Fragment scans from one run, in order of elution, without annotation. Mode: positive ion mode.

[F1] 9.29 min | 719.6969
58.895 1
59.063 15
60.065 2
60.071 2
641.628 7
641.649 2
642.632 5
719.702 100

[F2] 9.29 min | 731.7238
74.098 27
640.596 5
640.651 9
666.406 5
731.724 100

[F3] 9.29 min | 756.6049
337.242 19
355.251 5
397.294 3
416.313 2
696.584 34
756.607 100

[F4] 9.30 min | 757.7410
100.113 18
337.242 31
338.244 26
355.254 11
356.255 12
397.290 4
398.293 5
696.585 6
697.590 100
715.602 8
757.745 45

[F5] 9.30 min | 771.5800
352.217 12
360.353 4
370.222 5
413.269 2
431.284 8
449.299 2
473.277 1
491.302 2
640.626 17
680.620 3
711.565 27
729.543 1
729.580 4
753.546 2
753.573 8
754.528 4
769.083 1
771.579 100

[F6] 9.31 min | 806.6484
343.258 25
415.283 5
422.322 13
702.597 100
725.361 4
746.618 11
747.562 7
806.646 23

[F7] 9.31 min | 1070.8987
413.266 93
680.620 100
1070.897 81

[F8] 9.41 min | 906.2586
221.084 5
281.051 5
295.103 2
341.018 6
355.070 19
415.037 2
429.089 27
503.107 3
889.232 2
906.256 100

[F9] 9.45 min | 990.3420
100.111 5
102.129 47
990.352 100

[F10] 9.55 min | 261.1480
54.991 5
98.976 100
99.979 29
140.002 15
141.007 13
142.037 6
158.997 26
159.032 15
159.999 13
160.035 13
177.044 8
178.012 9
201.023 11
201.061 16
220.055 8

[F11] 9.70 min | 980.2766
207.032 1
221.084 5
281.051 10
295.103 2
299.062 2
341.018 5
355.070 12
359.028 1
369.121 1
415.035 4
429.089 19
503.108 16
963.250 3
977.129 1
980.275 100

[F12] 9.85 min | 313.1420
91.054 100
98.976 7
102.129 5
105.027 35
149.024 98
149.174 9
205.081 20
226.986 18
271.938 30
289.947 20
313.138 53

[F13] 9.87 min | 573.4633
59.064 19
102.129 8
137.132 4
155.141 8
327.253 6
328.260 5
355.279 7
356.284 22
383.317 52
384.320 100
411.347 13
412.348 39
513.216 7

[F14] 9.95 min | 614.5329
88.114 44
102.132 6
173.153 4
224.952 4
252.981 4
266.999 14
281.013 3
283.002 3
295.021 5
295.039 4
299.024 10
309.053 4
309.073 10
311.030 10
313.027 5
313.273 18
327.051 9
327.251 8
341.296 4
341.310 9
355.286 22
415.252 7
453.396 21
494.106 6
549.328 6
554.188 8
563.322 10
563.351 31
579.366 7
579.388 19
579.532 36
579.564 12
596.395 5
597.376 28
597.449 21
614.531 100

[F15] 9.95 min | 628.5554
88.113 2
102.127 13
102.143 2
327.256 8
355.072 7
355.284 20
383.313 13
411.351 16
439.375 21
439.405 4
467.408 43
531.379 3
568.156 3
593.386 3
628.552 100

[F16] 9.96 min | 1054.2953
221.084 4
281.051 7
295.103 2
299.061 1
341.018 2
355.069 18
369.120 2
415.035 2
429.088 11
503.106 10
577.125 3
1037.264 4
1050.899 1
1054.291 100

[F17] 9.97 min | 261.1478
54.988 4
56.969 6
98.976 100
99.979 34
116.985 7
117.991 6
140.001 27
140.981 4
141.004 13
141.042 5
142.031 11
157.020 4
158.007 7
158.997 25
159.033 18
159.999 19
160.036 22
177.010 6
177.045 13
178.010 7
200.028 7
200.926 4
201.021 18
201.072 12
219.061 4
220.025 6
243.153 6

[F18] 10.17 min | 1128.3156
221.084 4
281.051 4
295.103 2
299.061 1
341.017 2
355.070 13
369.122 2
415.037 1
429.088 15
503.107 6
577.126 2
651.143 1
1095.259 1
1111.285 5
1124.684 1
1128.312 100

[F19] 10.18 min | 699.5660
227.178 1
309.136 1
562.440 1
579.530 9
579.568 3
601.519 12
639.256 1
697.313 1
699.565 100

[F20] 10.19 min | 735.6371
59.063 7
59.078 1
344.109 3
356.971 11
386.025 3
416.451 1
569.306 1
610.255 6
718.475 2
735.637 100

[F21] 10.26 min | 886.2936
580.828 5
581.836 52
582.838 5
613.891 28
886.295 100

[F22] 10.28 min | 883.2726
575.496 1
575.520 3
576.821 1
577.523 2
577.815 3
578.815 20
579.824 23
580.825 14
581.833 7
599.499 2
609.871 2
610.872 12
610.912 1
611.879 12
612.877 8
613.891 3
883.272 100

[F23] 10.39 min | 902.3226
596.856 4
597.862 55
598.864 4
613.890 29
902.321 100

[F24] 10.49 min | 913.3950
607.854 8
608.859 88
609.865 100
610.871 82
611.878 58
612.884 35
613.889 15

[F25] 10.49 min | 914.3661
608.859 11
609.865 92
610.872 100
611.878 79
612.884 47
613.890 21

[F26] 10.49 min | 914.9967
608.859 5
609.863 54
610.870 100
611.877 91
612.882 47
613.885 21

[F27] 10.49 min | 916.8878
610.872 8
611.878 93
612.884 100
613.890 40
614.893 4

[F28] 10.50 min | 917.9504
611.878 8
612.884 100
613.891 85
614.894 9

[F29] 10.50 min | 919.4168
612.887 11
613.890 80
614.893 100
615.900 16
916.390 4

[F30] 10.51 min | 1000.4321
100.114 3
102.128 17
613.892 1
614.892 3
917.290 1
918.271 11
918.317 1
918.336 1
1000.433 100

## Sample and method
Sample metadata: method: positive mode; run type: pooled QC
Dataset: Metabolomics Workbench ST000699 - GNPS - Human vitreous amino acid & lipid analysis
